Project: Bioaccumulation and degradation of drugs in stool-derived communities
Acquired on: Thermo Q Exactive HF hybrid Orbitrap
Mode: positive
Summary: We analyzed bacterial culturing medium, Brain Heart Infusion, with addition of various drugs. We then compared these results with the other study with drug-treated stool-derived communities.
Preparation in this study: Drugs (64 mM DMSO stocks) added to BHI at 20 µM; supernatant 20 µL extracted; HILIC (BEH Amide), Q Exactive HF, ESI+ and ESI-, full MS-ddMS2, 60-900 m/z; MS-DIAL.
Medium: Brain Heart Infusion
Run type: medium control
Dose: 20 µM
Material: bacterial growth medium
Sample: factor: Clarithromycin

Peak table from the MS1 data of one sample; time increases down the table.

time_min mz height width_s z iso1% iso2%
0.34 327.9182 9.5e5 3 - - -
0.34 116.9721 8.4e5 1 - - -
0.34 409.8194 8.2e5 1 - - -
0.34 300.9205 7.9e5 2 - - -
0.34 318.8867 7.6e5 3 - - -
0.34 129.9587 7.2e5 7 - - -
0.34 291.8845 6.7e5 2 - - -
0.34 130.9665 6.4e5 3 - - -
0.34 95.9738 6.1e5 2 - - -
0.34 377.8294 5.5e5 2 - - -
0.34 136.0216 5.5e5 2 - - -
0.34 309.8953 5.2e5 2 - - -
0.34 334.8074 5.1e5 2 - - -
0.34 212.0741 4.7e5 3 - - -
0.34 304.9024 4.3e5 2 - - -
0.34 96.9616 4.3e5 4 - - -
0.34 160.9696 4.2e5 2 - - -
0.34 127.0978 4.0e5 1 - - -
0.34 368.7932 3.8e5 2 - - -
0.34 623.6848 3.4e5 2 - - -
0.34 112.9562 3.2e5 2 - - -
0.35 326.9201 2.9e6 3 - - -
0.35 140.9958 2.6e6 5 - - -
0.35 692.3451 1.9e6 2 1 35 60
0.35 125.0711 1.9e6 3 - - -
0.35 166.0975 1.8e6 3 - - -
0.35 180.1594 1.7e6 12 1 13 -
0.35 313.1435 1.6e6 15 - - -
0.35 107.0706 1.5e6 8 - - -
0.35 199.1885 1.2e6 14 - - -
0.35 407.8243 1.1e6 2 - - -
0.35 188.9786 1.1e6 6 - - -
0.35 161.9696 1.0e6 2 - - -
0.35 142.9912 1.0e6 6 - - -
0.35 708.5115 8.0e5 1 - - -
0.35 327.0081 6.8e5 12 - - -
0.35 98.9617 6.1e5 2 - - -
0.35 355.8762 5.6e5 3 - - -
0.35 400.8451 5.5e5 2 - - -
0.35 107.5176 5.5e5 2 - - -
0.35 313.9288 5.4e5 3 - - -
0.35 209.9461 4.7e5 3 - - -
0.35 163.9650 4.4e5 1 - - -
0.35 177.9798 4.2e5 2 - - -
0.35 197.0009 3.9e5 3 - - -
0.35 218.1540 3.5e5 5 - - -
0.36 680.4805 1.5e6 2 1 42 -
0.36 536.1653 1.1e6 2 1 49 -
0.36 433.8191 7.9e5 2 - - -
0.36 207.1241 6.3e5 4 - - -
0.36 419.3154 4.6e5 3 - - -
0.36 202.1227 4.5e5 13 - - -
0.36 664.4574 3.7e5 2 - - -
0.36 610.1836 3.4e5 1 - - -
0.36 60.0449 1.8e6 2 - - -
0.36 391.2841 3.7e5 3 - - -
0.37 488.1941 1.6e6 2 - - -
0.37 226.0121 1.4e6 6 - - -
0.37 119.0857 1.1e6 2 - - -
0.37 490.1916 8.2e5 2 - - -
0.37 279.1592 7.8e5 3 - - -
0.37 201.9911 7.6e5 3 - - -
0.37 228.0074 6.6e5 6 - - -
0.37 87.0443 6.6e5 1 - - -
0.37 219.9726 3.2e5 4 - - -
0.38 205.1435 1.7e6 2 - - -
0.38 605.3918 1.6e6 2 1 42 -
0.38 169.9773 1.0e6 7 - - -
0.38 358.2012 9.7e5 2 - - -
0.38 537.5359 4.6e5 4 - - -
0.38 602.4275 4.6e5 2 - - -
0.38 585.4006 4.1e5 2 - - -
0.38 314.1468 3.8e5 4 - - -
0.38 180.0219 3.3e5 11 - - -
0.38 351.2353 4.1e6 2 1 25 -
0.38 338.3418 2.0e6 2 1 27 -
0.38 220.1697 1.1e6 2 - - -
0.38 367.2302 7.2e5 1 - - -
0.38 674.4624 6.9e5 1 - - -
0.38 158.1540 5.6e5 12 - - -
0.38 181.0145 3.7e5 6 - - -
0.38 220.1331 3.6e5 2 - - -
0.39 559.1652 3.6e6 2 1 30 13
0.39 600.1919 3.1e6 2 1 25 24
0.39 130.0500 2.5e6 2 - - -
0.39 179.1543 2.3e6 2 - - -
0.39 213.1387 1.7e6 2 - - -
0.39 239.1278 1.1e6 2 - - -
0.39 393.2201 9.5e5 2 - - -
0.39 163.0754 7.6e5 2 - - -
0.39 557.1697 5.0e5 2 - - -
0.39 421.2509 4.7e5 2 - - -
0.39 185.9833 3.7e5 8 - - -
0.39 188.1282 3.3e5 6 - - -
0.40 331.2844 4.1e6 2 1 18 -
0.40 172.9564 3.9e6 2 - - -
0.40 359.3157 2.1e6 2 - - -
0.40 454.2616 2.0e6 2 - - -
0.40 592.3899 1.7e6 2 - - -
0.40 248.1477 1.6e6 2 2 33 -
0.40 250.1647 1.6e6 2 - - -
0.40 500.2671 1.4e6 2 - - -
0.40 135.0917 1.3e6 2 - - -
0.40 217.1071 1.3e6 2 - - -
0.40 313.2737 1.1e6 2 - - -
0.40 188.0005 1.0e6 2 - - -
0.40 174.9533 1.0e6 2 - - -
0.40 199.9753 9.4e5 2 - - -
0.40 213.9829 8.9e5 2 - - -
0.40 178.1226 8.4e5 2 - - -
0.40 147.1128 8.3e5 5 - - -
0.40 175.1190 7.9e5 5 - - -
0.40 239.2369 5.4e5 2 - - -
0.40 131.9300 4.4e5 2 - - -
0.40 641.2691 3.5e5 2 - - -
0.40 424.3635 3.2e5 3 - - -
0.40 222.1853 4.3e6 3 - - -
0.40 531.1340 4.0e6 2 1 26 16
0.40 572.1607 3.7e6 2 1 30 26
0.40 355.2842 3.7e6 2 1 20 -
0.40 373.2949 3.1e6 2 - - -
0.40 426.2302 3.0e6 2 - - -
0.40 234.1321 2.5e6 2 2 31 -
0.40 472.2357 2.3e6 2 1 24 -
0.40 348.3109 1.7e6 2 - - -
0.40 119.0855 1.7e6 1 - - -
0.40 369.2460 9.4e5 2 - - -
0.40 64.0163 8.2e5 3 - - -
0.40 151.1230 8.1e5 2 - - -
0.40 376.3423 7.1e5 2 - - -
0.40 570.1651 4.7e5 2 - - -
0.40 529.1389 3.8e5 2 - - -
0.40 290.1862 3.6e5 2 - - -
0.41 345.2636 3.8e6 2 - - -
0.41 281.1383 3.1e6 1 - - -
0.41 395.2769 2.7e6 2 - - -
0.41 311.1853 2.3e6 3 - - -
0.41 108.0578 1.6e6 2 - - -
0.41 224.1127 1.3e6 2 - - -
0.41 107.0858 9.4e5 2 - - -
0.41 401.2401 7.5e5 2 - - -
0.41 306.2176 6.8e5 2 - - -
0.41 262.0744 6.3e5 2 - - -
0.42 149.1172 3.5e6 1 - - -
0.42 473.2647 1.8e6 1 - - -
0.42 91.0546 1.5e6 2 - - -
0.42 146.0600 1.5e6 1 - - -
0.42 135.0805 1.5e6 2 - - -
0.42 229.1335 1.4e6 2 - - -
0.42 207.1591 1.3e6 1 - - -
0.42 151.0754 1.3e6 2 - - -
0.42 73.0653 1.2e6 1 - - -
0.42 164.1070 1.1e6 3 - - -
0.42 228.1958 8.6e5 1 - - -
0.42 150.0914 8.2e5 3 - - -
0.42 133.0649 8.1e5 2 - - -
0.42 240.1230 6.0e5 5 - - -
0.42 162.0914 5.2e5 2 - - -
0.42 168.0655 5.1e5 3 - - -
0.42 186.1489 4.5e5 4 - - -
0.42 95.0859 4.2e5 4 - - -
0.42 181.1335 4.1e6 2 - - -
0.42 227.1754 4.0e6 2 - - -
0.42 430.2007 3.6e6 2 - - -
0.42 207.1856 3.1e6 1 - - -
0.42 138.0914 2.9e6 2 - - -
0.42 422.3475 2.8e6 1 - - -
0.42 111.0205 2.7e6 6 - - -
0.42 231.0935 2.2e6 1 - - -
0.42 368.1270 2.2e6 1 - - -
0.42 184.1332 2.2e6 1 - - -
0.42 193.1336 2.0e6 2 - - -
0.42 170.1176 2.0e6 2 - - -
0.42 138.0550 1.9e6 7 - - -
0.42 95.0607 1.8e6 1 - - -
0.42 274.2741 1.7e6 1 - - -
0.42 218.1175 1.7e6 1 - - -
0.42 223.9883 1.6e6 13 - - -
0.42 120.0446 1.6e6 4 - - -
0.42 140.0706 1.6e6 2 - - -
0.42 253.1547 1.5e6 2 - - -
0.42 267.1703 1.5e6 2 - - -
0.42 168.1019 1.4e6 8 - - -
0.42 195.1492 1.4e6 2 - - -
0.42 166.1227 1.4e6 2 - - -
0.42 230.1176 1.3e6 2 - - -
0.42 102.0552 1.3e6 2 - - -
0.42 450.3789 1.3e6 1 - - -
0.42 343.2228 1.3e6 1 - - -
0.42 242.2841 1.3e6 1 - - -
0.42 194.1176 1.3e6 2 - - -
0.42 130.1591 1.2e6 1 - - -
0.42 311.0687 1.2e6 2 - - -
0.42 219.1127 1.2e6 2 - - -
0.42 251.1853 1.0e6 2 - - -
0.42 223.1440 1.0e6 2 - - -
0.42 315.1914 9.9e5 2 - - -
0.42 135.1016 8.9e5 2 - - -
0.42 215.1178 8.7e5 2 - - -
0.42 384.2130 8.6e5 1 - - -
